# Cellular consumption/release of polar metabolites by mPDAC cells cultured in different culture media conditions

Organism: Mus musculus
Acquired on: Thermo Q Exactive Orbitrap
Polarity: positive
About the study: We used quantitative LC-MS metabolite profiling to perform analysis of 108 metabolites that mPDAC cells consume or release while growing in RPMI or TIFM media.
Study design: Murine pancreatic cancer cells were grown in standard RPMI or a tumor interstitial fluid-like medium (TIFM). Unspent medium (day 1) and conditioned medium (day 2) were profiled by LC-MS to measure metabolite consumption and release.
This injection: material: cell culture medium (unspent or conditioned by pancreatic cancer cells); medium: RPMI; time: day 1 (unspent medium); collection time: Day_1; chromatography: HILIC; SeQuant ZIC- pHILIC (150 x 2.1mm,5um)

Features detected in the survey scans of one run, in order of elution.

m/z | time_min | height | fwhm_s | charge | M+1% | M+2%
117.104 | 0.12 | 4.1e4 | 17 | - | - | -
130.098 | 0.18 | 5.0e5 | 102 | - | - | -
159.562 | 0.26 | 4.2e4 | 10 | - | - | -
185.202 | 0.83 | 5.7e4 | 30 | - | - | -
171.186 | 1.28 | 7.1e4 | 50 | - | - | -
239.150 | 1.28 | 6.0e4 | 88 | - | - | -
104.074 | 1.36 | 4.0e4 | 23 | - | - | -
74.097 | 1.56 | 5.8e5 | 47 | - | - | -
104.067 | 1.58 | 4.4e4 | 21 | - | - | -
354.337 | 1.66 | 2.2e5 | 107 | 1 | 28 | -
157.170 | 1.76 | 2.7e5 | 28 | - | - | -
678.627 | 1.76 | 1.9e5 | 4 | - | - | -
700.314 | 1.78 | 3.3e5 | 8 | - | - | -
844.666 | 1.78 | 2.2e5 | 4 | - | - | -
72.701 | 1.80 | 5.8e5 | 9 | - | - | -
951.638 | 1.80 | 5.8e5 | 16 | - | - | -
643.634 | 1.80 | 5.3e5 | 23 | - | - | -
846.683 | 1.80 | 4.7e5 | 14 | - | - | -
806.696 | 1.80 | 4.4e5 | 6 | - | - | -
818.580 | 1.80 | 4.2e5 | 6 | - | - | -
554.177 | 1.80 | 3.4e5 | 6 | - | - | -
458.323 | 1.82 | 5.5e5 | 17 | - | - | -
610.184 | 1.82 | 5.0e5 | 7 | - | - | -
830.687 | 1.82 | 4.1e5 | 9 | - | - | -
793.630 | 1.82 | 4.0e5 | 7 | - | - | -
479.320 | 1.82 | 2.9e5 | 8 | - | - | -
758.221 | 1.84 | 6.4e5 | 15 | - | - | -
493.328 | 1.84 | 5.9e5 | 10 | - | - | -
72.814 | 1.84 | 5.7e5 | 9 | - | - | -
646.661 | 1.84 | 5.6e5 | 16 | - | - | -
668.637 | 1.84 | 5.1e5 | 7 | - | - | -
759.222 | 1.84 | 5.0e5 | 9 | 1 | 77 | -
294.448 | 1.84 | 4.7e5 | 20 | - | - | -
300.200 | 1.84 | 4.2e5 | 8 | - | - | -
684.203 | 1.84 | 3.9e5 | 8 | - | - | -
630.567 | 1.84 | 3.6e5 | 6 | - | - | -
732.553 | 1.84 | 3.6e5 | 16 | - | - | -
206.678 | 1.84 | 3.6e5 | 11 | - | - | -
206.175 | 1.84 | 3.3e5 | 7 | - | - | -
753.780 | 1.84 | 3.3e5 | 9 | - | - | -
90.412 | 1.84 | 3.2e5 | 12 | - | - | -
197.556 | 1.84 | 3.1e5 | 23 | - | - | -
107.608 | 1.84 | 2.8e5 | 26 | - | - | -
188.489 | 1.84 | 2.8e5 | 6 | - | - | -
92.304 | 1.84 | 2.6e5 | 7 | - | - | -
806.664 | 1.86 | 6.2e5 | 8 | - | - | -
761.650 | 1.86 | 6.2e5 | 13 | - | - | -
480.335 | 1.86 | 5.6e5 | 7 | - | - | -
670.469 | 1.86 | 5.3e5 | 11 | - | - | -
676.698 | 1.86 | 5.1e5 | 20 | - | - | -
159.505 | 1.86 | 5.0e5 | 14 | - | - | -
674.462 | 1.86 | 4.8e5 | 8 | - | - | -
923.727 | 1.86 | 4.7e5 | 18 | - | - | -
516.390 | 1.86 | 4.5e5 | 15 | - | - | -
692.496 | 1.86 | 4.2e5 | 14 | - | - | -
804.679 | 1.86 | 4.2e5 | 9 | - | - | -
149.024 | 1.86 | 4.2e5 | 28 | - | - | -
604.442 | 1.86 | 4.1e5 | 12 | - | - | -
75.719 | 1.86 | 4.1e5 | 7 | - | - | -
159.559 | 1.86 | 3.9e5 | 12 | - | - | -
128.709 | 1.86 | 3.9e5 | 22 | - | - | -
88.631 | 1.86 | 3.6e5 | 16 | - | - | -
271.424 | 1.86 | 3.5e5 | 6 | - | - | -
271.363 | 1.86 | 3.2e5 | 24 | - | - | -
168.776 | 1.86 | 3.1e5 | 7 | - | - | -
150.226 | 1.86 | 3.0e5 | 13 | - | - | -
133.073 | 1.86 | 2.9e5 | 27 | - | - | -
360.320 | 1.86 | 2.8e5 | 9 | - | - | -
79.115 | 1.86 | 2.8e5 | 6 | - | - | -
113.241 | 1.86 | 2.8e5 | 8 | - | - | -
98.953 | 1.86 | 2.8e5 | 6 | - | - | -
98.855 | 1.86 | 2.7e5 | 7 | - | - | -
536.167 | 1.86 | 2.6e5 | 7 | - | - | -
360.172 | 1.86 | 2.5e5 | 8 | - | - | -
908.258 | 1.88 | 6.2e5 | 10 | - | - | -
226.180 | 1.88 | 6.2e5 | 15 | - | - | -
515.414 | 1.88 | 5.8e5 | 21 | - | - | -
531.275 | 1.88 | 5.6e5 | 16 | - | - | -
894.701 | 1.88 | 5.3e5 | 24 | - | - | -
88.741 | 1.88 | 5.3e5 | 20 | - | - | -
424.004 | 1.88 | 5.3e5 | 19 | - | - | -
91.407 | 1.88 | 5.2e5 | 22 | - | - | -
648.466 | 1.88 | 5.2e5 | 16 | - | - | -
942.634 | 1.88 | 5.1e5 | 10 | - | - | -
216.327 | 1.88 | 4.5e5 | 20 | - | - | -
86.626 | 1.88 | 4.4e5 | 14 | - | - | -
79.510 | 1.88 | 4.3e5 | 29 | - | - | -
75.607 | 1.88 | 4.2e5 | 8 | - | - | -
205.923 | 1.88 | 4.0e5 | 8 | - | - | -
152.945 | 1.88 | 4.0e5 | 17 | - | - | -
776.627 | 1.88 | 3.8e5 | 16 | - | - | -
89.217 | 1.88 | 3.7e5 | 19 | - | - | -
119.328 | 1.88 | 3.6e5 | 20 | - | - | -
209.154 | 1.88 | 3.6e5 | 13 | - | - | -
184.730 | 1.88 | 3.6e5 | 21 | - | - | -
287.220 | 1.88 | 3.4e5 | 20 | - | - | -
90.188 | 1.88 | 3.3e5 | 11 | - | - | -
136.105 | 1.88 | 3.2e5 | 24 | - | - | -
74.227 | 1.88 | 3.1e5 | 5 | - | - | -
87.298 | 1.88 | 3.0e5 | 17 | - | - | -
656.583 | 1.88 | 3.0e5 | 14 | - | - | -
99.431 | 1.88 | 2.7e5 | 7 | - | - | -
88.855 | 1.88 | 2.7e5 | 14 | - | - | -
146.713 | 1.88 | 2.7e5 | 22 | - | - | -
74.540 | 1.88 | 2.5e5 | 13 | - | - | -
159.623 | 1.90 | 6.3e5 | 14 | - | - | -
858.770 | 1.90 | 6.2e5 | 15 | - | - | -
421.285 | 1.90 | 6.2e5 | 12 | - | - | -
92.482 | 1.90 | 5.3e5 | 15 | - | - | -
523.469 | 1.90 | 5.2e5 | 9 | - | - | -
769.703 | 1.90 | 5.0e5 | 9 | - | - | -
350.417 | 1.90 | 4.9e5 | 19 | - | - | -
925.742 | 1.90 | 4.8e5 | 20 | - | - | -
360.180 | 1.90 | 4.7e5 | 20 | - | - | -
245.197 | 1.90 | 4.7e5 | 14 | - | - | -
91.969 | 1.90 | 4.5e5 | 16 | - | - | -
806.569 | 1.90 | 4.4e5 | 10 | - | - | -
767.653 | 1.90 | 4.4e5 | 13 | - | - | -
88.518 | 1.90 | 4.0e5 | 17 | - | - | -
586.855 | 1.90 | 3.9e5 | 24 | - | - | -
149.337 | 1.90 | 3.9e5 | 24 | - | - | -
91.296 | 1.90 | 3.7e5 | 11 | - | - | -
85.211 | 1.90 | 3.7e5 | 6 | - | - | -
802.664 | 1.90 | 3.5e5 | 19 | - | - | -
754.682 | 1.90 | 3.4e5 | 7 | - | - | -
162.562 | 1.90 | 3.3e5 | 12 | - | - | -
121.901 | 1.90 | 3.1e5 | 17 | - | - | -
301.949 | 1.90 | 2.8e5 | 27 | - | - | -
88.519 | 1.92 | 5.9e5 | 17 | - | - | -
758.569 | 1.92 | 5.9e5 | 15 | - | - | -
855.586 | 1.92 | 5.8e5 | 12 | - | - | -
92.079 | 1.92 | 4.8e5 | 21 | - | - | -
250.889 | 1.92 | 4.7e5 | 17 | - | - | -
91.297 | 1.92 | 4.5e5 | 17 | - | - | -
341.305 | 1.92 | 3.9e5 | 20 | - | - | -
752.634 | 1.92 | 3.9e5 | 12 | - | - | -
192.272 | 1.92 | 3.6e5 | 28 | - | - | -
165.626 | 1.92 | 3.5e5 | 16 | - | - | -
75.385 | 1.92 | 3.2e5 | 15 | - | - | -
766.643 | 1.94 | 4.5e5 | 20 | - | - | -
190.050 | 1.94 | 4.4e5 | 28 | - | - | -
469.812 | 1.94 | 4.3e5 | 17 | - | - | -
188.478 | 1.94 | 4.3e5 | 8 | - | - | -
814.689 | 1.94 | 4.2e5 | 21 | - | - | -
711.575 | 1.94 | 4.2e5 | 21 | - | - | -
256.781 | 1.94 | 4.2e5 | 15 | - | - | -
76.173 | 1.94 | 4.0e5 | 23 | - | - | -
294.444 | 1.94 | 3.7e5 | 20 | - | - | -
468.391 | 1.94 | 3.7e5 | 20 | - | - | -
76.508 | 1.94 | 3.6e5 | 8 | - | - | -
312.404 | 1.94 | 3.5e5 | 14 | - | - | -
109.809 | 1.94 | 3.4e5 | 20 | - | - | -
138.058 | 1.94 | 3.3e5 | 8 | - | - | -
130.864 | 1.94 | 3.2e5 | 20 | - | - | -
104.427 | 1.94 | 3.1e5 | 12 | - | - | -
570.458 | 1.94 | 3.0e5 | 13 | - | - | -
188.446 | 1.94 | 2.9e5 | 21 | - | - | -
79.622 | 1.94 | 2.8e5 | 12 | - | - | -
158.611 | 1.94 | 2.7e5 | 26 | - | - | -
109.254 | 1.94 | 2.6e5 | 9 | - | - | -
111.505 | 1.94 | 2.4e5 | 19 | - | - | -
907.260 | 1.96 | 6.2e5 | 19 | - | - | -
388.343 | 1.96 | 5.1e5 | 13 | - | - | -
893.690 | 1.96 | 4.8e5 | 20 | - | - | -
762.593 | 1.96 | 4.1e5 | 21 | - | - | -
785.656 | 1.96 | 3.8e5 | 8 | - | - | -
449.186 | 1.96 | 3.8e5 | 10 | - | - | -
221.040 | 1.96 | 3.6e5 | 21 | - | - | -
211.764 | 1.96 | 3.3e5 | 20 | - | - | -
271.406 | 1.96 | 3.0e5 | 7 | - | - | -
727.631 | 1.98 | 6.3e5 | 26 | - | - | -
787.604 | 1.98 | 5.7e5 | 14 | - | - | -
668.321 | 1.98 | 5.4e5 | 7 | - | - | -
408.369 | 1.98 | 4.6e5 | 26 | - | - | -
373.311 | 1.98 | 4.6e5 | 21 | - | - | -
746.600 | 1.98 | 4.5e5 | 9 | - | - | -
168.776 | 1.98 | 4.0e5 | 12 | - | - | -
86.626 | 1.98 | 3.9e5 | 6 | - | - | -
832.764 | 2.00 | 6.2e5 | 20 | - | - | -
302.356 | 2.00 | 5.9e5 | 16 | - | - | -
729.589 | 2.00 | 5.4e5 | 20 | - | - | -
424.364 | 2.00 | 5.3e5 | 19 | - | - | -
333.300 | 2.00 | 4.9e5 | 7 | - | - | -
382.301 | 2.00 | 4.8e5 | 15 | - | - | -
76.395 | 2.00 | 4.5e5 | 28 | - | - | -
405.223 | 2.00 | 4.2e5 | 19 | - | - | -
753.789 | 2.00 | 4.1e5 | 15 | - | - | -
82.626 | 2.00 | 4.1e5 | 20 | - | - | -
175.095 | 2.00 | 3.5e5 | 19 | - | - | -
784.723 | 2.00 | 3.4e5 | 13 | - | - | -
455.415 | 2.00 | 3.4e5 | 10 | - | - | -
127.420 | 2.00 | 3.0e5 | 8 | - | - | -
74.852 | 2.00 | 2.8e5 | 9 | - | - | -
119.086 | 2.02 | 6.0e5 | 13 | - | - | -
728.621 | 2.02 | 5.6e5 | 15 | - | - | -
427.304 | 2.02 | 4.8e5 | 17 | - | - | -
289.274 | 2.02 | 3.6e5 | 15 | - | - | -
363.294 | 2.02 | 3.2e5 | 12 | - | - | -
438.198 | 2.02 | 2.6e5 | 12 | - | - | -
680.571 | 2.04 | 5.7e5 | 9 | - | - | -
660.551 | 2.04 | 5.6e5 | 13 | - | - | -
357.301 | 2.04 | 4.6e5 | 19 | - | - | -
397.293 | 2.04 | 4.3e5 | 17 | - | - | -
178.123 | 2.04 | 3.8e5 | 145 | - | - | -
288.254 | 2.04 | 3.8e5 | 19 | - | - | -
395.816 | 2.04 | 3.3e5 | 13 | - | - | -
144.157 | 2.04 | 3.1e5 | 15 | - | - | -
437.019 | 2.04 | 2.9e5 | 9 | - | - | -
356.353 | 2.05 | 5.6e5 | 15 | - | - | -
453.288 | 2.05 | 5.2e5 | 37 | - | - | -
672.559 | 2.05 | 3.8e5 | 15 | - | - | -
701.560 | 2.05 | 3.7e5 | 13 | - | - | -
728.584 | 2.07 | 6.3e5 | 16 | - | - | -
303.290 | 2.07 | 3.2e5 | 7 | - | - | -
568.340 | 2.09 | 5.9e5 | 21 | - | - | -
135.081 | 2.09 | 5.3e5 | 21 | - | - | -
572.372 | 2.09 | 4.2e5 | 14 | - | - | -
400.245 | 2.09 | 3.7e5 | 14 | - | - | -
157.170 | 2.09 | 3.5e5 | 39 | - | - | -
438.437 | 2.09 | 3.5e5 | 37 | - | - | -
742.472 | 2.09 | 3.4e5 | 12 | - | - | -
294.228 | 2.09 | 3.1e5 | 12 | - | - | -
548.444 | 2.09 | 2.8e5 | 20 | - | - | -
458.236 | 2.09 | 2.8e5 | 12 | - | - | -
188.489 | 2.09 | 2.4e5 | 8 | - | - | -
660.162 | 2.09 | 2.2e5 | 11 | - | - | -
638.276 | 2.11 | 6.2e5 | 12 | - | - | -
818.579 | 2.11 | 5.5e5 | 16 | 1 | 55 | -
364.306 | 2.11 | 2.5e5 | 7 | - | - | -
661.106 | 2.11 | 2.0e5 | 6 | - | - | -
734.571 | 2.11 | 2.0e5 | 6 | - | - | -
413.307 | 2.13 | 6.1e5 | 26 | - | - | -
650.542 | 2.13 | 5.3e5 | 8 | - | - | -
553.933 | 2.13 | 3.7e5 | 7 | - | - | -
335.093 | 2.13 | 3.4e5 | 7 | - | - | -
772.507 | 2.13 | 3.2e5 | 9 | - | - | -
420.203 | 2.13 | 2.9e5 | 15 | - | - | -
460.271 | 2.13 | 2.7e5 | 18 | - | - | -
450.353 | 2.13 | 2.6e5 | 12 | - | - | -
424.001 | 2.13 | 2.6e5 | 11 | - | - | -
481.320 | 2.13 | 2.6e5 | 28 | - | - | -
662.499 | 2.13 | 2.3e5 | 14 | - | - | -
229.200 | 2.13 | 2.1e5 | 13 | - | - | -
77.302 | 2.13 | 2.1e5 | 12 | - | - | -
74.240 | 2.13 | 1.9e5 | 14 | - | - | -
98.002 | 2.13 | 1.5e5 | 7 | - | - | -
547.360 | 2.15 | 2.5e5 | 13 | - | - | -
376.176 | 2.15 | 2.0e5 | 14 | - | - | -
569.344 | 2.15 | 1.7e5 | 12 | - | - | -
419.171 | 2.17 | 3.0e5 | 9 | - | - | -
571.359 | 2.17 | 2.3e5 | 12 | - | - | -
543.409 | 2.17 | 2.3e5 | 9 | - | - | -
436.197 | 2.17 | 2.2e5 | 13 | - | - | -
330.337 | 2.19 | 4.3e5 | 12 | - | - | -
510.356 | 2.19 | 3.2e5 | 12 | - | - | -
817.582 | 2.19 | 2.5e5 | 9 | - | - | -
707.601 | 2.19 | 2.4e5 | 9 | - | - | -
508.341 | 2.19 | 2.4e5 | 9 | - | - | -
245.197 | 2.19 | 2.0e5 | 5 | - | - | -
789.551 | 2.21 | 3.7e5 | 16 | - | - | -
274.085 | 2.21 | 3.0e5 | 12 | - | - | -
520.422 | 2.21 | 2.3e5 | 20 | - | - | -
256.781 | 2.21 | 1.8e5 | 11 | - | - | -
451.289 | 2.23 | 6.3e5 | 32 | - | - | -
482.325 | 2.23 | 3.2e5 | 12 | - | - | -
517.332 | 2.23 | 2.3e5 | 9 | - | - | -
166.154 | 2.23 | 2.0e5 | 7 | - | - | -
234.134 | 2.23 | 1.8e5 | 8 | - | - | -
350.413 | 2.23 | 1.6e5 | 13 | - | - | -
546.357 | 2.25 | 5.3e5 | 26 | - | - | -
360.320 | 2.25 | 2.3e5 | 12 | - | - | -
553.883 | 2.25 | 2.0e5 | 9 | - | - | -
545.424 | 2.25 | 1.7e5 | 12 | - | - | -
91.409 | 2.25 | 1.5e5 | 9 | - | - | -
476.308 | 2.27 | 3.9e5 | 15 | - | - | -
371.327 | 2.27 | 2.8e5 | 18 | - | - | -
203.148 | 2.27 | 2.7e5 | 7 | - | - | -
230.248 | 2.27 | 2.1e5 | 15 | - | - | -
405.415 | 2.27 | 1.9e5 | 33 | - | - | -
813.620 | 2.27 | 1.1e5 | 7 | - | - | -
432.280 | 2.29 | 6.1e5 | 13 | 1 | 28 | -
468.309 | 2.29 | 2.9e5 | 18 | - | - | -
159.563 | 2.29 | 2.6e5 | 13 | - | - | -
498.347 | 2.29 | 2.5e5 | 20 | - | - | -
183.107 | 2.29 | 2.4e5 | 6 | - | - | -
472.276 | 2.29 | 2.0e5 | 9 | - | - | -
530.263 | 2.29 | 1.8e5 | 15 | - | - | -
536.214 | 2.29 | 1.8e5 | 9 | - | - | -
772.612 | 2.29 | 1.5e5 | 11 | - | - | -
146.118 | 2.31 | 1.6e5 | 9 | - | - | -
360.062 | 2.33 | 3.5e5 | 12 | - | - | -
456.447 | 2.33 | 3.1e5 | 33 | - | - | -
300.290 | 2.33 | 1.2e5 | 9 | - | - | -
467.349 | 2.33 | 9.8e4 | 12 | - | - | -
428.250 | 2.35 | 2.2e5 | 11 | - | - | -
638.273 | 2.35 | 1.8e5 | 9 | - | - | -
357.279 | 2.37 | 4.6e5 | 11 | - | - | -
745.559 | 2.37 | 2.1e5 | 7 | - | - | -
776.622 | 2.37 | 2.1e5 | 8 | - | - | -
749.594 | 2.37 | 1.9e5 | 12 | - | - | -
773.589 | 2.37 | 1.4e5 | 11 | - | - | -
244.166 | 2.37 | 1.3e5 | 9 | - | - | -
193.144 | 2.37 | 1.2e5 | 6 | - | - | -
485.272 | 2.37 | 1.1e5 | 24 | - | - | -
372.331 | 2.37 | 1.1e5 | 6 | - | - | -
226.181 | 2.39 | 5.4e5 | 13 | - | - | -
343.296 | 2.39 | 4.1e5 | 17 | 1 | 27 | -
740.605 | 2.39 | 1.9e5 | 13 | - | - | -
253.155 | 2.39 | 1.3e5 | 69 | - | - | -
384.224 | 2.41 | 2.9e5 | 11 | - | - | -
327.202 | 2.41 | 1.8e5 | 9 | - | - | -
219.143 | 2.41 | 1.5e5 | 12 | - | - | -
313.322 | 2.41 | 1.2e5 | 14 | - | - | -
270.192 | 2.41 | 9.3e4 | 7 | - | - | -
496.364 | 2.43 | 2.5e5 | 11 | 1 | 33 | -
301.119 | 2.43 | 1.3e5 | 8 | - | - | -
164.074 | 2.43 | 7.4e4 | 5 | - | - | -
333.145 | 2.45 | 2.4e5 | 7 | - | - | -
155.107 | 2.45 | 9.8e4 | 16 | - | - | -
468.390 | 2.45 | 8.8e4 | 19 | - | - | -
141.091 | 2.45 | 8.5e4 | 13 | - | - | -
156.139 | 2.47 | 3.0e5 | 13 | - | - | -
193.134 | 2.47 | 3.0e5 | 13 | - | - | -
128.107 | 2.47 | 2.5e5 | 8 | - | - | -
190.144 | 2.47 | 1.4e5 | 7 | - | - | -
176.071 | 2.47 | 1.1e5 | 16 | - | - | -
400.379 | 2.47 | 1.1e5 | 32 | - | - | -
250.166 | 2.47 | 8.2e4 | 6 | - | - | -
383.218 | 2.47 | 7.8e4 | 26 | - | - | -
335.099 | 2.47 | 7.1e4 | 7 | - | - | -
316.176 | 2.49 | 5.6e5 | 7 | 1 | 14 | -
340.197 | 2.49 | 2.5e5 | 8 | - | - | -
185.129 | 2.49 | 1.9e5 | 69 | - | - | -
306.182 | 2.49 | 1.7e5 | 10 | - | - | -
236.167 | 2.49 | 1.6e5 | 8 | - | - | -
309.181 | 2.49 | 1.5e5 | 6 | - | - | -
323.171 | 2.49 | 1.5e5 | 6 | - | - | -
230.176 | 2.49 | 1.3e5 | 10 | - | - | -
212.165 | 2.49 | 1.1e5 | 8 | - | - | -
210.088 | 2.49 | 1.1e5 | 13 | - | - | -
654.439 | 2.49 | 1.1e5 | 8 | - | - | -
196.097 | 2.49 | 1.0e5 | 12 | - | - | -
215.128 | 2.49 | 9.7e4 | 13 | - | - | -
262.144 | 2.49 | 9.6e4 | 12 | - | - | -
453.344 | 2.49 | 9.5e4 | 10 | - | - | -
209.139 | 2.49 | 9.3e4 | 6 | - | - | -
201.160 | 2.49 | 9.3e4 | 13 | - | - | -
214.180 | 2.49 | 6.8e4 | 14 | - | - | -
167.101 | 2.49 | 6.6e4 | 10 | - | - | -
321.131 | 2.51 | 4.4e5 | 8 | 1 | 18 | -
200.146 | 2.51 | 2.6e5 | 6 | - | - | -
340.260 | 2.51 | 2.6e5 | 8 | - | - | -
173.129 | 2.51 | 1.8e5 | 6 | - | - | -
121.097 | 2.51 | 1.6e5 | 7 | - | - | -
374.172 | 2.51 | 1.4e5 | 7 | - | - | -
296.171 | 2.51 | 1.2e5 | 7 | - | - | -
165.076 | 2.51 | 1.0e5 | 7 | - | - | -
638.255 | 2.51 | 9.7e4 | 11 | - | - | -
186.113 | 2.51 | 9.5e4 | 14 | - | - | -
234.134 | 2.51 | 9.4e4 | 11 | - | - | -
133.086 | 2.51 | 9.3e4 | 8 | - | - | -
273.092 | 2.51 | 9.2e4 | 11 | - | - | -
222.113 | 2.51 | 9.1e4 | 14 | - | - | -
249.135 | 2.51 | 8.7e4 | 16 | - | - | -
240.171 | 2.51 | 8.5e4 | 20 | - | - | -
221.170 | 2.51 | 8.5e4 | 16 | - | - | -
138.092 | 2.51 | 8.1e4 | 31 | - | - | -
174.909 | 2.51 | 8.0e4 | 7 | - | - | -
173.117 | 2.51 | 6.8e4 | 16 | - | - | -
184.061 | 2.53 | 5.7e5 | 10 | - | - | -
165.114 | 2.53 | 4.6e5 | 12 | - | - | -
280.166 | 2.53 | 4.6e5 | 12 | 1 | 23 | -
205.147 | 2.53 | 2.8e5 | 8 | - | - | -
683.543 | 2.53 | 2.7e5 | 18 | 1 | 42 | -
192.151 | 2.53 | 2.1e5 | 6 | - | - | -
202.087 | 2.53 | 1.8e5 | 6 | - | - | -
320.366 | 2.53 | 1.8e5 | 29 | - | - | -
302.148 | 2.53 | 1.7e5 | 12 | - | - | -
266.197 | 2.53 | 1.4e5 | 11 | - | - | -
218.139 | 2.53 | 1.3e5 | 13 | - | - | -
228.124 | 2.53 | 1.3e5 | 27 | - | - | -
423.425 | 2.53 | 1.3e5 | 22 | - | - | -
279.144 | 2.53 | 1.2e5 | 8 | - | - | -
216.160 | 2.53 | 1.2e5 | 8 | - | - | -
246.171 | 2.53 | 1.2e5 | 7 | - | - | -
159.563 | 2.53 | 1.0e5 | 7 | - | - | -
472.442 | 2.53 | 9.2e4 | 10 | - | - | -
198.113 | 2.53 | 8.1e4 | 22 | - | - | -
356.372 | 2.53 | 7.9e4 | 59 | - | - | -
280.176 | 2.53 | 7.6e4 | 7 | - | - | -
149.119 | 2.55 | 2.1e5 | 12 | - | - | -
201.113 | 2.55 | 1.2e5 | 19 | - | - | -
591.497 | 2.55 | 1.1e5 | 26 | - | - | -
174.113 | 2.55 | 1.1e5 | 19 | - | - | -
225.124 | 2.55 | 9.2e4 | 11 | - | - | -
455.335 | 2.55 | 7.7e4 | 8 | - | - | -
142.087 | 2.55 | 6.5e4 | 35 | - | - | -
169.134 | 2.57 | 1.8e5 | 33 | - | - | -
712.578 | 2.57 | 1.3e5 | 23 | - | - | -
170.118 | 2.57 | 8.7e4 | 16 | - | - | -
